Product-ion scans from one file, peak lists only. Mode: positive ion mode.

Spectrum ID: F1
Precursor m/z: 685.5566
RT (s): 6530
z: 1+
  {81.0697, 14}
  {106.9509, 5}
  {207.0316, 8}
  {301.9177, 3}
  {317.2103, 26}
  {341.0384, 4}
  {355.0653, 19}
  {355.0847, 14}
  {357.0737, 9}
  {370.3432, 11}
  {429.1015, 5}
  {429.3620, 8}
  {430.0799, 10}
  {431.0802, 5}
  {440.3759, 5}
  {469.0181, 3}
  {538.2263, 6}
  {685.5509, 100}
$$$$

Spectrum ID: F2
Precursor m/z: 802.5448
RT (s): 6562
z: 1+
  {184.0729, 68}
  {226.9414, 28}
  {280.8840, 11}
  {438.1895, 29}
  {507.4306, 29}
  {520.5017, 11}
  {588.5319, 14}
  {607.4976, 22}
  {622.6019, 19}
  {637.5319, 43}
  {658.6072, 26}
  {704.4360, 39}
  {723.5509, 12}
  {743.4034, 27}
  {760.9714, 22}
  {780.5336, 17}
  {784.5214, 26}
  {802.5387, 100}
$$$$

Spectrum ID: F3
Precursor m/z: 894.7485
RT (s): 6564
  {46.0654, 100}
  {60.0808, 5}
  {217.1163, 11}
  {351.2237, 7}
  {544.9029, 5}
  {599.4617, 4}
  {599.4984, 11}
  {623.4893, 4}
  {757.5616, 6}
  {810.6344, 3}
  {826.7139, 3}
$$$$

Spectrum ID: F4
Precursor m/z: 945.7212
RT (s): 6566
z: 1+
  {46.0655, 100}
  {47.0677, 8}
  {121.0504, 41}
  {151.0462, 26}
  {226.9487, 44}
  {526.9776, 17}
  {529.1442, 10}
  {605.5301, 7}
  {608.5633, 10}
  {656.7533, 8}
  {774.5401, 12}
  {810.5673, 17}
  {810.5959, 10}
  {830.5464, 9}
  {833.6459, 8}
  {869.6996, 9}
  {877.5437, 24}
  {877.8549, 12}
$$$$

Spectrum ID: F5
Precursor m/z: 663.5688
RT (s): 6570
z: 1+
  {226.9477, 2}
  {277.2133, 14}
  {295.2238, 29}
  {296.2291, 4}
  {370.3508, 6}
  {390.9498, 19}
  {445.0521, 3}
  {477.2961, 7}
  {495.2610, 4}
  {551.3235, 12}
  {563.2267, 3}
  {567.3810, 8}
  {582.6722, 3}
  {602.8834, 9}
  {607.3920, 19}
  {608.4026, 3}
  {608.6042, 2}
  {663.5667, 100}
$$$$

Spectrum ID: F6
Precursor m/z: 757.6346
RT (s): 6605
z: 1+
  {184.0709, 100}
  {223.0607, 3}
  {281.0580, 12}
  {290.9289, 12}
  {303.8659, 12}
  {371.9056, 8}
  {417.8661, 4}
  {417.8890, 8}
  {465.8606, 5}
  {485.8507, 12}
  {504.5525, 3}
  {554.5051, 6}
  {567.3672, 8}
  {575.5008, 8}
  {621.7807, 3}
  {652.9617, 5}
  {677.4730, 4}
$$$$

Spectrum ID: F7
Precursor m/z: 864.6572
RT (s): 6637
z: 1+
  {40.9619, 6}
  {46.0656, 25}
  {113.0908, 3}
  {321.2419, 3}
  {524.8383, 3}
  {537.3409, 3}
  {549.4780, 3}
  {574.4942, 5}
  {586.5847, 4}
  {591.4904, 16}
  {604.6035, 4}
  {722.6834, 2}
  {766.6554, 5}
  {780.5481, 3}
  {797.6627, 26}
  {798.1003, 3}
  {846.8333, 2}
  {864.6574, 100}
$$$$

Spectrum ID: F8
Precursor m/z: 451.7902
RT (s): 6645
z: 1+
  {46.0670, 100}
  {87.9799, 28}
  {90.9779, 31}
  {177.1148, 56}
  {187.0376, 43}
  {194.9348, 35}
  {201.8648, 12}
  {258.8513, 86}
  {259.8109, 20}
  {271.8022, 36}
  {272.8061, 39}
  {287.7911, 21}
  {316.7807, 33}
  {317.8067, 77}
  {361.7326, 31}
  {361.7976, 64}
  {383.2966, 37}
  {406.7927, 93}
$$$$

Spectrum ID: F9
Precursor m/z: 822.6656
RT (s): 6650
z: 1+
  {46.0657, 100}
  {47.0684, 18}
  {184.0720, 3}
  {638.0991, 4}
  {822.6633, 54}
$$$$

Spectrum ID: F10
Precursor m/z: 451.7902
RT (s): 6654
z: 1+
  {69.0709, 100}
  {69.1026, 5}
  {159.1139, 74}
  {174.8770, 14}
  {234.9325, 13}
  {260.8609, 25}
  {271.7956, 11}
  {287.7909, 32}
  {288.2685, 7}
  {316.7938, 59}
  {316.8663, 9}
  {317.3214, 8}
  {318.2052, 5}
  {332.1711, 20}
  {361.7884, 43}
  {377.7942, 12}
  {406.7615, 16}
  {406.7972, 35}
$$$$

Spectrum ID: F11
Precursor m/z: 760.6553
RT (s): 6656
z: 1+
  {64.9772, 3}
  {133.1013, 2}
  {184.0717, 47}
  {185.0760, 8}
  {186.0740, 5}
  {202.1680, 7}
  {308.2926, 8}
  {362.9139, 2}
  {378.2811, 4}
  {381.2165, 7}
  {447.0331, 3}
  {504.4184, 7}
  {505.4116, 2}
  {577.4865, 4}
  {634.3012, 5}
  {679.7452, 5}
  {744.7993, 3}
  {760.6492, 100}
$$$$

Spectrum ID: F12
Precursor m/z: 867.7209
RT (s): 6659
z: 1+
  {167.1457, 21}
  {187.1091, 20}
  {206.0130, 21}
  {217.0806, 31}
  {239.1740, 23}
  {284.2234, 24}
  {312.2359, 26}
  {337.2684, 24}
  {521.4523, 45}
  {522.4595, 38}
  {523.4484, 24}
  {548.4718, 44}
  {594.5242, 40}
  {611.4662, 21}
  {622.4828, 37}
  {799.6646, 100}
  {800.6636, 26}
  {867.7083, 95}
$$$$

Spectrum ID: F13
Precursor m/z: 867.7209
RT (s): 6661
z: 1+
  {91.0932, 62}
  {111.1146, 44}
  {197.1252, 27}
  {226.9392, 21}
  {277.2153, 36}
  {317.2303, 30}
  {521.4557, 77}
  {522.4648, 22}
  {548.4778, 34}
  {593.5109, 41}
  {594.4349, 38}
  {594.5134, 52}
  {664.8523, 16}
  {798.6530, 30}
  {799.6719, 96}
  {850.6974, 29}
  {851.6962, 21}
  {867.7195, 100}
$$$$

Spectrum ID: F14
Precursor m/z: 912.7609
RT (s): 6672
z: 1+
  {61.0861, 79}
  {90.9758, 25}
  {100.1104, 100}
  {135.0061, 20}
  {136.0500, 21}
  {218.9175, 30}
  {358.8356, 24}
  {364.9280, 22}
  {572.7919, 14}
  {599.5020, 82}
  {600.5015, 10}
  {663.7303, 22}
  {688.4067, 12}
  {708.8181, 22}
  {732.7977, 10}
  {844.8498, 11}
  {871.6967, 22}
  {900.5558, 35}
$$$$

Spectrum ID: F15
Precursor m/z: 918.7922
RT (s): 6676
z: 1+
  {71.0853, 49}
  {100.1095, 46}
  {107.0038, 22}
  {212.1535, 55}
  {226.9489, 47}
  {277.2190, 19}
  {306.8952, 41}
  {362.9254, 41}
  {369.3485, 27}
  {430.9125, 18}
  {580.9667, 24}
  {627.5341, 45}
  {636.2549, 37}
  {644.5233, 26}
  {693.5250, 22}
  {782.5527, 100}
  {798.6407, 28}
  {918.7994, 52}
$$$$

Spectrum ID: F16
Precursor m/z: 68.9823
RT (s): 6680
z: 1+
  {41.0019, 6}
  {41.0377, 18}
  {41.0821, 7}
  {42.0344, 100}
$$$$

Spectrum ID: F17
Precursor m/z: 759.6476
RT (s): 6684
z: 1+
  {113.1332, 4}
  {184.0732, 63}
  {185.0782, 10}
  {395.0804, 3}
  {489.3985, 4}
  {551.4957, 2}
  {557.0205, 3}
  {559.4601, 4}
  {726.9933, 2}
  {727.2102, 5}
  {729.5987, 2}
  {759.6418, 100}
$$$$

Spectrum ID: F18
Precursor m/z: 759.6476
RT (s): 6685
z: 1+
  {64.9775, 3}
  {98.0935, 5}
  {184.0719, 46}
  {184.8844, 4}
  {185.0746, 6}
  {186.0753, 5}
  {226.9481, 2}
  {355.0765, 2}
  {373.4472, 2}
  {504.1143, 2}
  {504.3999, 4}
  {555.0320, 4}
  {679.4836, 2}
  {725.5536, 2}
  {726.2472, 2}
  {728.1418, 2}
  {729.2137, 2}
  {759.6459, 100}
$$$$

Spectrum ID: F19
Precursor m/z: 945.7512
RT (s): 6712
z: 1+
  {46.0656, 23}
  {121.0523, 4}
  {121.1049, 3}
  {200.9522, 16}
  {343.2185, 3}
  {362.9120, 3}
  {369.2392, 8}
  {493.3882, 10}
  {570.4567, 5}
  {604.5399, 5}
  {615.4888, 3}
  {618.5126, 3}
  {683.4164, 9}
  {833.6667, 4}
  {877.6984, 7}
  {877.9666, 4}
  {911.1560, 3}
  {945.7460, 100}
$$$$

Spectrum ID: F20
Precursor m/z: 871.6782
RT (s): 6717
  {46.0661, 100}
  {47.0682, 3}
  {107.0853, 4}
  {264.2309, 8}
  {390.0768, 5}
  {554.5122, 4}
  {571.4687, 4}
  {573.4775, 4}
  {574.4793, 11}
  {599.4988, 3}
  {600.4631, 4}
  {600.4962, 13}
  {602.5182, 9}
  {777.1563, 3}
  {802.3132, 4}
  {804.5388, 6}
  {854.7301, 4}
  {871.6743, 61}
$$$$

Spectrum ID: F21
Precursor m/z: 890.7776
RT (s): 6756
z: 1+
  {46.0645, 6}
  {90.0903, 5}
  {90.9785, 5}
  {127.0712, 10}
  {163.1465, 6}
  {169.1589, 5}
  {197.1306, 5}
  {226.9521, 6}
  {521.7637, 5}
  {577.5185, 28}
  {578.5139, 8}
  {591.5060, 7}
  {592.4937, 4}
  {610.5925, 5}
  {617.5155, 9}
  {823.6754, 100}
  {874.7653, 4}
  {890.7676, 11}
$$$$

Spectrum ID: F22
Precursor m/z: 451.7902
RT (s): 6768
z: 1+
  {135.9167, 22}
  {187.0347, 44}
  {187.2335, 23}
  {220.9293, 22}
  {271.7982, 43}
  {287.7903, 12}
  {315.9055, 51}
  {316.7955, 61}
  {361.3293, 22}
  {377.7774, 56}
  {387.1597, 30}
  {390.2179, 30}
  {405.3709, 14}
  {406.7904, 100}
  {407.7912, 25}
  {419.2368, 63}
  {419.2750, 10}
  {420.1158, 12}
$$$$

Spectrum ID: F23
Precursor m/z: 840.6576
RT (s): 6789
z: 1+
  {90.9756, 1}
  {155.1796, 1}
  {158.9593, 1}
  {161.1280, 1}
  {184.0713, 2}
  {204.0817, 1}
  {272.1794, 1}
  {362.9196, 3}
  {363.9248, 1}
  {422.3295, 1}
  {501.9157, 1}
  {597.9642, 1}
  {599.4716, 1}
  {650.8515, 2}
  {794.8092, 2}
  {808.5865, 3}
  {832.7728, 1}
  {840.6514, 100}
$$$$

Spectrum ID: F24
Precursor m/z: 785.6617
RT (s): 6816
  {81.0687, 7}
  {105.1087, 5}
  {124.0833, 5}
  {184.0724, 65}
  {226.9464, 9}
  {425.1271, 4}
  {481.3894, 4}
  {507.4383, 2}
  {575.4902, 2}
  {631.7811, 2}
  {650.8506, 4}
  {751.4879, 5}
  {767.6578, 4}
  {785.6587, 100}
$$$$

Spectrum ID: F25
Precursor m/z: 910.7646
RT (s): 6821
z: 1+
  {60.0779, 40}
  {91.0519, 68}
  {100.1114, 71}
  {121.0511, 23}
  {226.9503, 28}
  {284.0074, 53}
  {338.1324, 64}
  {341.3013, 22}
  {430.9131, 43}
  {540.8802, 58}
  {575.5000, 23}
  {621.5190, 26}
  {625.2614, 22}
  {650.5206, 77}
  {802.4068, 21}
  {842.5658, 36}
  {851.7046, 20}
  {893.7023, 100}
$$$$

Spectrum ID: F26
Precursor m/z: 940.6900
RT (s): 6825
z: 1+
  {46.0664, 18}
  {86.0565, 6}
  {88.1104, 3}
  {90.0911, 5}
  {140.0680, 5}
  {187.1103, 6}
  {205.1548, 4}
  {217.1578, 4}
  {360.1023, 7}
  {639.4910, 3}
  {641.5128, 3}
  {746.1271, 3}
  {772.7505, 3}
  {796.8812, 3}
  {804.5450, 4}
  {853.6003, 3}
  {873.6931, 16}
  {940.6871, 100}
$$$$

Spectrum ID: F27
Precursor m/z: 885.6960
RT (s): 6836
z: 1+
  {57.0694, 9}
  {121.0638, 3}
  {226.9479, 3}
  {261.2206, 3}
  {294.9386, 3}
  {573.4840, 3}
  {611.8116, 3}
  {631.5478, 4}
  {635.8975, 3}
  {685.5422, 5}
  {734.4547, 4}
  {749.9933, 4}
  {810.6382, 3}
  {853.7026, 3}
  {868.6995, 4}
  {881.6500, 3}
  {883.5721, 3}
  {885.6971, 100}
$$$$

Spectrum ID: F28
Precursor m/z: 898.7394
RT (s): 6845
  {46.0660, 100}
  {47.0633, 5}
  {60.0792, 3}
  {71.0587, 6}
  {136.0480, 4}
  {226.9557, 7}
  {470.8046, 3}
  {597.4807, 4}
  {619.4593, 4}
  {637.5469, 4}
  {703.6489, 3}
  {711.8414, 3}
  {730.7401, 3}
  {753.0201, 4}
  {830.5572, 4}
  {898.7472, 70}
$$$$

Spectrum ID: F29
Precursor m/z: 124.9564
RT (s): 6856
  {43.0184, 100}
  {52.9476, 42}
  {65.9396, 35}
  {76.9963, 42}
  {83.0475, 19}
  {83.9298, 12}
$$$$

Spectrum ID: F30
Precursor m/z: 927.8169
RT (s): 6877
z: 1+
  {59.0489, 5}
  {100.1119, 100}
  {101.1153, 10}
  {200.9488, 6}
  {246.0381, 8}
  {548.4695, 4}
  {598.8413, 4}
  {599.5065, 5}
  {725.5541, 4}
  {787.1143, 4}
  {792.3804, 5}
  {813.5956, 4}
  {879.7474, 10}
$$$$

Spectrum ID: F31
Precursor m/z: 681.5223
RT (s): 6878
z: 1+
  {64.9771, 5}
  {102.0694, 14}
  {147.1137, 3}
  {179.1759, 8}
  {261.9002, 2}
  {265.1685, 3}
  {273.1115, 3}
  {313.1738, 16}
  {314.1826, 6}
  {369.3571, 5}
  {379.9143, 3}
  {431.3403, 6}
  {509.8673, 3}
  {546.3481, 3}
  {608.3977, 8}
  {653.4983, 3}
  {664.4589, 8}
  {681.5226, 100}
$$$$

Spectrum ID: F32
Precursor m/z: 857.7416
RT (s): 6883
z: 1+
  {99.0824, 22}
  {125.1292, 17}
  {134.1026, 20}
  {165.0904, 100}
  {243.2070, 21}
  {338.2773, 16}
  {424.7105, 23}
  {441.3693, 44}
  {559.4675, 31}
  {560.4722, 92}
  {561.4851, 37}
  {562.4920, 47}
  {591.4354, 16}
  {598.4824, 19}
  {599.5085, 22}
  {600.5043, 53}
  {780.5498, 18}
  {857.7443, 67}
$$$$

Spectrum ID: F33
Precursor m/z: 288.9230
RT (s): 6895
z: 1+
  {82.9568, 14}
  {90.9760, 100}
  {112.9655, 15}
  {118.0844, 7}
  {158.9634, 4}
  {166.8704, 26}
  {167.9299, 12}
  {168.9189, 12}
  {172.8577, 20}
  {173.8582, 14}
  {196.8828, 24}
  {199.7959, 6}
  {201.0142, 19}
  {212.2377, 8}
  {246.1884, 13}
  {253.2330, 6}
$$$$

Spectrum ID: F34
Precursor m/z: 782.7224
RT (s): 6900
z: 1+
  {69.0697, 8}
  {96.0901, 6}
  {121.0498, 6}
  {184.0712, 100}
  {226.9471, 5}
  {294.9314, 3}
  {495.4268, 5}
  {585.5132, 5}
  {591.4284, 5}
  {600.5049, 3}
  {724.4894, 6}
  {782.7206, 14}
$$$$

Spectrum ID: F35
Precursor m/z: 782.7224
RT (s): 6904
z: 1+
  {100.1115, 11}
  {182.0840, 6}
  {184.0720, 100}
  {226.9479, 4}
  {422.2998, 7}
  {599.4977, 12}
  {642.3894, 4}
  {690.7768, 4}
  {723.4856, 20}
  {782.7241, 4}
$$$$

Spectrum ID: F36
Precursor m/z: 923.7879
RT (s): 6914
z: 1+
  {46.0657, 100}
  {47.0696, 5}
$$$$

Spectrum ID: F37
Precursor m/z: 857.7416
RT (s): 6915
  {86.0950, 14}
  {93.0706, 11}
  {111.1188, 13}
  {165.0905, 100}
  {205.1197, 23}
  {261.2155, 11}
  {441.3698, 29}
  {443.3904, 21}
  {502.3302, 10}
  {540.8914, 7}
  {562.4857, 22}
  {574.4938, 8}
  {578.7427, 12}
  {591.4374, 23}
  {599.4923, 16}
  {600.7922, 7}
  {689.7727, 7}
  {857.7388, 68}
$$$$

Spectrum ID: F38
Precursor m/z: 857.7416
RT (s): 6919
  {69.0450, 12}
  {105.0691, 11}
  {165.0891, 100}
  {177.0871, 18}
  {189.0875, 26}
  {337.2712, 20}
  {353.1693, 23}
  {362.9203, 12}
  {441.3683, 84}
  {586.1565, 16}
  {598.4915, 10}
  {600.5107, 43}
  {601.5028, 24}
  {604.6041, 12}
  {720.4777, 11}
  {791.9180, 20}
  {829.0345, 19}
  {857.7330, 88}
$$$$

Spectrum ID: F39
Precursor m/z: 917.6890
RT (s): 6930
  {40.9612, 6}
  {46.0652, 4}
  {71.0501, 4}
  {90.0915, 7}
  {123.1151, 5}
  {175.1457, 4}
  {195.1777, 3}
  {201.1604, 4}
  {311.2288, 5}
  {315.1888, 3}
  {517.4637, 3}
  {573.4803, 18}
  {597.4818, 4}
  {616.4994, 3}
  {618.5533, 4}
  {647.5011, 7}
  {849.6924, 100}
  {850.6972, 28}
$$$$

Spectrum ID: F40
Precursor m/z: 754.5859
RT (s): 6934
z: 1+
  {74.0953, 50}
  {91.0883, 100}
  {123.0645, 15}
  {184.0723, 71}
  {195.0689, 46}
  {219.2094, 75}
  {230.0964, 97}
  {294.9373, 13}
  {327.2345, 62}
  {441.2975, 86}
  {483.8977, 35}
  {505.0203, 25}
  {515.3130, 84}
  {519.9778, 19}
  {550.8557, 13}
  {640.5681, 61}
  {722.8397, 29}
  {735.0076, 12}
$$$$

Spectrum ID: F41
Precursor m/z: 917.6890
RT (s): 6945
  {46.0663, 5}
  {100.1105, 11}
  {189.1663, 7}
  {226.9538, 8}
  {256.9616, 5}
  {293.2212, 5}
  {311.2314, 5}
  {341.2066, 8}
  {573.4886, 16}
  {596.8263, 6}
  {597.4825, 11}
  {602.5242, 5}
  {617.4359, 5}
  {647.5028, 8}
  {849.6928, 100}
  {850.6934, 16}
  {901.6973, 5}
  {901.7291, 6}
$$$$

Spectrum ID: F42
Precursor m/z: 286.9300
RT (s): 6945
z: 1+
  {84.9371, 11}
  {85.1011, 9}
  {114.9839, 9}
  {134.8985, 12}
  {149.8736, 5}
  {164.8737, 100}
  {165.8704, 19}
  {178.8879, 20}
  {180.9030, 16}
  {181.9043, 4}
  {182.8851, 6}
  {184.8585, 31}
  {185.8573, 9}
  {194.8749, 5}
  {210.8723, 13}
  {210.9103, 35}
  {254.8691, 10}
  {256.9915, 6}
$$$$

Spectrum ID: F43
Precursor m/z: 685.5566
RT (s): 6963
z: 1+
  {147.0620, 3}
  {207.0290, 3}
  {221.0766, 2}
  {229.1141, 5}
  {267.0861, 4}
  {317.2083, 12}
  {317.2663, 1}
  {318.2064, 3}
  {346.9016, 5}
  {360.9893, 7}
  {437.1954, 1}
  {464.9675, 2}
  {468.1120, 2}
  {481.7943, 1}
  {481.8323, 1}
  {621.9847, 1}
  {682.4600, 3}
  {685.5508, 100}
$$$$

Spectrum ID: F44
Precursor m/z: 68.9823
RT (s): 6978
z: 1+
  {68.0492, 44}
  {68.0716, 3}
  {68.9351, 13}
  {69.0453, 100}
$$$$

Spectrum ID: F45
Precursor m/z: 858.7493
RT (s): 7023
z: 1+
  {141.0522, 48}
  {165.0893, 44}
  {166.0915, 17}
  {179.1080, 35}
  {226.9468, 41}
  {256.9536, 14}
  {401.3365, 17}
  {441.3690, 31}
  {443.3714, 26}
  {592.4330, 12}
  {595.4668, 15}
  {640.7556, 16}
  {654.7134, 11}
  {655.8241, 16}
  {731.7436, 10}
  {780.5403, 11}
  {790.5670, 20}
  {858.7477, 100}
$$$$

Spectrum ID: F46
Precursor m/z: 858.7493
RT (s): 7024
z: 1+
  {83.0597, 88}
  {95.0479, 21}
  {165.0914, 46}
  {189.1116, 28}
  {313.2697, 34}
  {430.3708, 19}
  {441.2966, 22}
  {442.3763, 38}
  {518.8947, 45}
  {536.4634, 43}
  {549.4891, 40}
  {577.5086, 53}
  {579.4303, 27}
  {587.4960, 22}
  {592.4313, 32}
  {826.7087, 19}
  {835.3457, 31}
  {858.7530, 100}
$$$$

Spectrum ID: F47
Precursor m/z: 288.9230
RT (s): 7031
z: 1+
  {82.0734, 24}
  {90.9772, 100}
  {110.9760, 19}
  {136.8968, 8}
  {164.8722, 10}
  {166.8675, 9}
  {168.8661, 8}
  {168.9250, 12}
  {182.9049, 22}
  {212.8923, 6}
  {214.8573, 15}
$$$$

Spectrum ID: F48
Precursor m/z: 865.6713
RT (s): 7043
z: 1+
  {87.1006, 9}
  {88.1095, 11}
  {262.2510, 11}
  {265.1347, 15}
  {357.0389, 7}
  {386.1880, 6}
  {437.3159, 8}
  {570.9207, 8}
  {577.5071, 6}
  {585.4111, 4}
  {604.5301, 8}
  {605.5458, 17}
  {753.5266, 3}
  {797.5728, 10}
  {799.6816, 21}
  {801.1069, 3}
  {801.8978, 3}
  {865.6666, 100}
$$$$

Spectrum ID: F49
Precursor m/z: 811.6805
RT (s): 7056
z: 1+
  {46.0376, 26}
  {46.0648, 10}
  {86.0973, 4}
  {101.1115, 18}
  {146.9785, 5}
  {184.0716, 100}
  {206.1071, 17}
  {207.9932, 12}
  {388.8776, 11}
  {464.1844, 47}
  {489.8148, 19}
  {510.3901, 7}
  {599.4882, 12}
  {608.0496, 4}
  {627.5143, 22}
  {671.5649, 14}
  {779.9827, 11}
$$$$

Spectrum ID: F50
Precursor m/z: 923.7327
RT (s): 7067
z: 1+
  {46.0655, 100}
  {266.2481, 10}
  {509.3784, 5}
  {592.9835, 8}
  {605.5311, 5}
  {689.7024, 5}
  {699.3233, 14}
  {710.5387, 3}
  {719.6806, 5}
  {801.3403, 9}
  {838.6987, 5}
  {860.0997, 6}
  {891.2724, 9}
  {921.3857, 5}
$$$$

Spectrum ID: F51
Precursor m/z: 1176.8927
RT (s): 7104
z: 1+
  {226.9475, 56}
  {311.2398, 18}
  {324.2770, 19}
  {361.2767, 19}
  {539.8707, 13}
  {748.5236, 100}
  {749.5090, 10}
  {782.5457, 8}
  {816.6260, 7}
  {835.6519, 14}
  {1008.3983, 15}
  {1013.2328, 19}
  {1023.2703, 25}
  {1075.1305, 7}
  {1108.7643, 6}
  {1113.6007, 6}
  {1131.5880, 8}
  {1176.8987, 68}
$$$$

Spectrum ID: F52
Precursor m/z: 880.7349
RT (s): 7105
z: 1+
  {104.0692, 77}
  {185.0708, 42}
  {216.9182, 11}
  {217.1893, 49}
  {291.1519, 34}
  {338.2185, 25}
  {423.3840, 29}
  {472.9048, 12}
  {540.8907, 9}
  {577.5194, 31}
  {597.4970, 12}
  {601.4756, 19}
  {603.5241, 30}
  {608.8795, 47}
  {676.8675, 39}
  {802.8699, 9}
  {812.5476, 25}
  {880.7248, 100}
$$$$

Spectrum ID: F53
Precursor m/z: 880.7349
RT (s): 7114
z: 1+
  {64.9787, 100}
  {226.9477, 9}
  {229.1850, 16}
  {305.0015, 17}
  {336.9269, 43}
  {404.9083, 53}
  {482.8094, 34}
  {532.9643, 24}
  {541.9087, 23}
  {571.4561, 10}
  {571.5612, 8}
  {608.8827, 15}
  {654.6030, 57}
  {785.9531, 11}
  {790.3275, 37}
  {821.5015, 73}
  {849.4485, 39}
  {853.6700, 40}
$$$$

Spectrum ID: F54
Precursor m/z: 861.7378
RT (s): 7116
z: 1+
  {46.0659, 100}
  {47.0671, 20}
  {60.0835, 9}
  {64.9767, 49}
  {226.9534, 33}
  {494.7966, 8}
  {518.9659, 13}
  {601.5186, 43}
  {653.3233, 15}
  {678.5461, 16}
  {679.7457, 7}
  {697.1155, 15}
  {726.2512, 20}
  {745.4794, 13}
  {816.1321, 43}
  {829.6888, 12}
  {843.6465, 9}
  {852.0407, 12}
$$$$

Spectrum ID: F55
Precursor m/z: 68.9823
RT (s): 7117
  {42.0333, 100}
$$$$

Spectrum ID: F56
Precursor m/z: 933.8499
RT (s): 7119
  {46.0657, 100}
  {64.9800, 6}
  {388.1997, 3}
  {630.5875, 10}
  {630.6126, 6}
  {798.7639, 4}
  {821.3918, 3}
  {901.7959, 4}
  {916.8242, 5}
  {933.8436, 83}
$$$$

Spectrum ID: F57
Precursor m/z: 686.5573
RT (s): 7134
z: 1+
  {83.0850, 20}
  {89.0568, 20}
  {95.0853, 25}
  {135.1144, 43}
  {162.1327, 16}
  {180.1738, 20}
  {190.1661, 16}
  {215.1802, 15}
  {219.2106, 18}
  {234.0671, 25}
  {281.0481, 17}
  {318.2126, 23}
  {369.3503, 95}
  {370.3525, 100}
  {371.3600, 15}
  {414.8117, 21}
  {414.8647, 15}
  {686.5615, 32}
$$$$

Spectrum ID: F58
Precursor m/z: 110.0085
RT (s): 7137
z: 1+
  {42.0341, 53}
  {68.9824, 100}
  {94.0662, 10}
$$$$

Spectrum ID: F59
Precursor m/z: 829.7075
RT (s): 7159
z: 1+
  {83.0852, 7}
  {200.9468, 3}
  {216.9464, 4}
  {283.0761, 6}
  {285.1086, 6}
  {295.1284, 4}
  {301.1394, 3}
  {415.3562, 8}
  {563.4041, 6}
  {565.4198, 12}
  {566.4263, 4}
  {591.5413, 3}
  {605.4451, 7}
  {609.8671, 5}
  {626.8377, 3}
  {631.6149, 5}
  {802.6656, 3}
  {829.7045, 100}
$$$$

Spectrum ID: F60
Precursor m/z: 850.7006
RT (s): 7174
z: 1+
  {46.0656, 100}
  {47.0687, 16}
  {57.0699, 5}
  {74.0991, 6}
  {120.9665, 5}
  {124.9986, 4}
  {184.0687, 6}
  {227.9507, 4}
  {577.5109, 3}
  {782.5369, 3}
  {794.4831, 4}
  {850.6970, 88}
$$$$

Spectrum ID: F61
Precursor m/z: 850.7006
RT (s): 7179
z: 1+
  {46.0653, 100}
  {251.1967, 4}
  {273.1743, 5}
  {524.4673, 3}
  {591.5368, 4}
  {622.0317, 6}
  {782.5514, 6}
  {818.3765, 3}
  {850.6942, 90}
$$$$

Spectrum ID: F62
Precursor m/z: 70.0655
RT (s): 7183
  {42.0344, 14}
  {42.0416, 5}
  {43.0556, 50}
  {58.6239, 18}
  {70.0658, 100}
$$$$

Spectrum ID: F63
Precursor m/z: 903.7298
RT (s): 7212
  {100.1122, 100}
  {101.1167, 17}
  {903.7292, 31}
$$$$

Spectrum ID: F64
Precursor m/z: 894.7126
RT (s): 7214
  {67.0545, 7}
  {90.0895, 6}
  {117.0721, 4}
  {201.1646, 5}
  {311.2332, 9}
  {311.2468, 8}
  {313.2812, 7}
  {549.4861, 28}
  {550.4882, 5}
  {573.4924, 6}
  {575.5076, 7}
  {595.4739, 4}
  {621.4762, 5}
  {623.4921, 5}
  {777.9597, 6}
  {825.6767, 5}
  {826.6927, 100}
  {827.6974, 15}
$$$$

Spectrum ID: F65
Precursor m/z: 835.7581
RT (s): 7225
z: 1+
  {46.0656, 81}
  {90.9764, 28}
  {111.1138, 6}
  {184.0768, 51}
  {251.1351, 11}
  {270.2793, 26}
  {288.1391, 10}
  {335.1804, 12}
  {370.2877, 19}
  {506.1086, 29}
  {523.4620, 14}
  {537.5281, 16}
  {565.1848, 5}
  {622.7180, 5}
  {631.8246, 5}
  {733.9410, 14}
  {767.4323, 14}
  {835.7542, 100}
$$$$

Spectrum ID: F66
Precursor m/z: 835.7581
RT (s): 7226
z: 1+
  {46.0643, 22}
  {184.0738, 9}
  {227.9466, 5}
  {347.9247, 22}
  {415.2924, 16}
  {477.3849, 6}
  {565.0609, 3}
  {631.8254, 8}
  {632.9882, 14}
  {652.5990, 26}
  {719.6927, 4}
  {732.8073, 3}
  {735.9507, 9}
  {773.1254, 5}
  {778.9299, 3}
  {788.0795, 6}
  {818.5949, 3}
  {835.7495, 100}
$$$$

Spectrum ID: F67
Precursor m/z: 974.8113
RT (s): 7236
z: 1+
  {72.0810, 100}
  {150.1320, 29}
  {173.0419, 10}
  {315.2284, 38}
  {337.2264, 62}
  {362.9223, 42}
  {430.9127, 43}
  {431.9238, 28}
  {488.9268, 19}
  {691.1995, 16}
  {702.7950, 10}
  {718.4922, 53}
  {770.8354, 31}
  {772.0624, 33}
  {780.5574, 9}
  {892.9270, 12}
  {907.5203, 7}
  {956.7229, 13}
$$$$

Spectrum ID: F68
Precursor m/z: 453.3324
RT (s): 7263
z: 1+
  {88.1132, 5}
  {99.0792, 7}
  {134.9996, 7}
  {187.0345, 100}
  {188.0390, 6}
  {196.9840, 9}
  {273.7931, 5}
  {274.7997, 4}
  {289.7854, 5}
  {318.7906, 30}
  {330.7895, 4}
  {363.7932, 12}
  {385.1838, 3}
  {388.9781, 5}
  {408.7871, 47}
  {412.2291, 6}
  {453.3300, 23}
$$$$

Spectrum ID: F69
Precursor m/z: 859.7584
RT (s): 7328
  {123.1135, 42}
  {155.1432, 39}
  {226.9493, 41}
  {262.2165, 36}
  {263.2323, 51}
  {299.2529, 65}
  {338.2735, 100}
  {441.2886, 33}
  {562.4784, 41}
  {564.5005, 90}
  {573.4857, 33}
  {574.4918, 93}
  {577.5014, 51}
  {601.5192, 72}
  {655.7185, 36}
  {703.8749, 38}
  {842.8323, 40}
  {859.7533, 57}
$$$$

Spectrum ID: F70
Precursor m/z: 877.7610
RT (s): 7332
  {46.0660, 100}
  {47.0684, 13}
  {74.0945, 11}
  {75.0995, 9}
  {197.0776, 17}
  {333.8882, 4}
  {573.4760, 6}
  {604.4708, 4}
  {673.7505, 11}
  {809.5720, 5}
  {810.5815, 4}
  {861.5034, 6}
$$$$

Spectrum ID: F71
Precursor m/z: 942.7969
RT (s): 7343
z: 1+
  {90.0528, 10}
  {113.1082, 27}
  {114.0667, 100}
  {114.1296, 7}
  {203.1021, 7}
  {362.9256, 16}
  {599.4968, 33}
  {633.3032, 14}
  {654.8369, 10}
  {669.8090, 5}
  {671.7815, 7}
  {671.8626, 13}
  {706.9869, 7}
  {874.6617, 19}
  {893.7504, 5}
$$$$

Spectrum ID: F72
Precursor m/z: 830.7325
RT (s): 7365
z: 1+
  {64.9771, 6}
  {83.0867, 12}
  {109.0997, 7}
  {167.1449, 9}
  {175.1455, 7}
  {229.1960, 7}
  {362.9263, 12}
  {363.3229, 7}
  {388.3550, 11}
  {500.4547, 7}
  {548.4592, 7}
  {574.4913, 21}
  {576.5031, 9}
  {601.5128, 9}
  {602.5199, 18}
  {685.4344, 6}
  {812.7141, 11}
  {830.7288, 100}
$$$$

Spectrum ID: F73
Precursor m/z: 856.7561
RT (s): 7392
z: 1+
  {151.0710, 100}
  {312.9072, 58}
  {370.9177, 24}
  {387.8979, 41}
  {415.8794, 40}
  {443.3863, 35}
  {448.0037, 64}
  {516.8847, 14}
  {552.9263, 61}
  {575.5079, 27}
  {583.4669, 45}
  {692.9287, 30}
  {714.0223, 18}
  {792.7820, 32}
  {809.5284, 52}
  {839.4744, 35}
  {839.5092, 20}
  {854.7127, 18}
$$$$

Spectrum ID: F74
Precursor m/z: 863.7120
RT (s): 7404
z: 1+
  {46.0644, 11}
  {67.0528, 12}
  {197.0772, 5}
  {226.9479, 7}
  {238.2334, 4}
  {284.9597, 2}
  {481.1993, 2}
  {489.1674, 5}
  {613.5222, 2}
  {676.1257, 4}
  {727.5698, 2}
  {745.3231, 5}
  {795.6291, 3}
  {795.8884, 3}
  {796.5893, 3}
  {817.7670, 5}
  {827.5139, 3}
  {863.7103, 100}
$$$$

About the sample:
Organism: Homo sapiens
Acquired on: 6545 Q-TOF LC/MS
Title: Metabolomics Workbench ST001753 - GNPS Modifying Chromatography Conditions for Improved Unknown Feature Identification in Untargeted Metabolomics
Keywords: GNPS
